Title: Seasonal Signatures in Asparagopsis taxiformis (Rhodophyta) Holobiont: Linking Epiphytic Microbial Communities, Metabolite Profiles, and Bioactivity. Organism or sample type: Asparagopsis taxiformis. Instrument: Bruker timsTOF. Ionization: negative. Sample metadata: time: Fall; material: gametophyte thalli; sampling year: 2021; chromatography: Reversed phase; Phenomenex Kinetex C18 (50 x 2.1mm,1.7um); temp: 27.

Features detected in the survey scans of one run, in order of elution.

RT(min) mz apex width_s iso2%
6.91 393.1722 1.7e3 5 -
6.91 669.0536 1.6e3 5 -
6.93 373.2032 1.5e3 5 -
6.95 342.2655 2.6e3 7 -
6.95 293.2121 1.7e3 11 -
7.02 531.2734 2.8e3 6 -
7.04 745.2044 3.0e3 10 -
7.07 683.2332 2.8e3 7 -
7.07 615.2240 2.0e3 6 -
7.10 655.2128 3.0e3 8 -
7.10 613.2435 2.7e3 9 -
7.10 635.2245 2.6e3 12 -
7.10 657.2079 2.2e3 12 -
7.10 617.2768 1.9e3 6 -
7.10 299.0449 1.9e3 10 -
7.14 447.1800 2.0e3 8 -
7.17 449.1594 3.2e3 9 -
7.17 383.1876 2.4e3 5 -
7.17 407.1878 1.9e3 5 -
7.17 537.1127 1.8e3 8 -
7.23 549.1734 3.1e3 5 -
7.23 531.3186 3.0e3 11 -
7.23 283.2283 1.6e3 6 -
7.25 365.2368 2.5e3 6 -
7.27 319.2312 2.7e3 13 -
7.29 531.2712 2.8e3 7 -
7.29 310.8779 1.9e3 52 -
7.29 222.9155 1.4e3 20 -
7.33 291.1642 2.9e3 7 -
7.33 440.8605 2.0e3 46 -
7.33 497.2898 1.6e3 6 -
7.33 506.8324 1.3e3 8 -
7.33 416.8418 1.2e3 12 -
7.34 144.9758 1.3e3 14 -
7.36 166.9574 1.6e3 49 -
7.38 469.2820 2.6e3 17 -
7.40 463.1749 3.1e3 9 -
7.40 352.2863 1.9e3 12 -
7.40 461.1965 1.9e3 7 -
7.40 591.1213 1.8e3 7 -
7.40 551.1290 1.7e3 6 -
7.40 397.2024 1.6e3 7 -
7.40 286.8908 1.2e3 7 -
7.42 683.3317 2.8e3 5 -
7.42 394.8519 1.3e3 11 -
7.44 285.2436 3.0e3 8 -
7.48 350.8708 1.8e3 52 -
7.52 737.3312 2.9e3 12 -
7.52 735.3773 2.0e3 5 -
7.52 689.3526 1.8e3 5 -
7.54 523.3046 2.3e3 7 -
7.59 466.3183 1.8e3 7 -
7.65 417.2107 2.3e3 9 -
7.65 367.1633 1.2e3 12 -
7.67 244.9062 1.9e3 63 -
7.67 144.9756 1.5e3 28 -
7.71 459.3112 1.8e3 4 -
7.73 340.2860 2.6e3 4 -
7.76 402.3015 2.9e3 4 -
7.76 469.2833 1.5e3 4 -
7.80 286.8909 1.6e3 35 -
7.82 263.1651 3.0e3 6 -
7.86 352.8629 1.9e3 64 -
7.88 246.8984 2.2e3 86 -
7.90 481.2964 3.0e3 5 -
7.90 247.1706 2.7e3 5 -
7.95 887.4822 1.3e3 8 -
8.01 154.9478 1.6e3 5 -
8.03 253.0930 1.4e3 34 -
8.05 383.1752 1.2e3 10 -
8.07 419.1513 2.2e3 45 -
8.07 367.1634 1.5e3 19 -
8.08 172.9580 1.4e3 7 -
8.14 327.2907 2.9e3 6 -
8.17 269.2125 1.5e3 27 -
8.19 324.2907 1.8e3 4 -
8.24 443.1414 2.7e3 45 -
8.28 469.2388 2.3e3 80 -
8.28 489.2688 2.0e3 62 -
8.28 364.2863 1.8e3 6 -
8.33 134.9732 2.3e3 88 -
8.35 345.2830 1.5e3 14 -
8.37 433.3327 1.9e3 6 -
8.39 599.3591 2.6e3 5 -
8.39 512.3280 2.2e3 14 -
8.41 513.3422 1.8e3 11 -
8.45 452.3018 2.1e3 7 -
8.47 833.5418 1.4e3 26 -
8.54 343.2679 3.0e3 38 -
8.58 433.3329 2.1e3 5 -
8.58 430.2496 1.4e3 54 -
8.61 871.4872 1.6e3 28 -
8.61 403.2884 1.3e3 10 -
8.64 779.4606 1.9e3 8 -
8.64 532.3753 1.4e3 5 -
8.66 611.3802 1.3e3 21 -
8.69 365.2183 2.1e3 37 -
8.69 154.9474 2.0e3 63 -
8.71 465.2241 2.5e3 44 -
8.71 116.9725 1.6e3 27 -
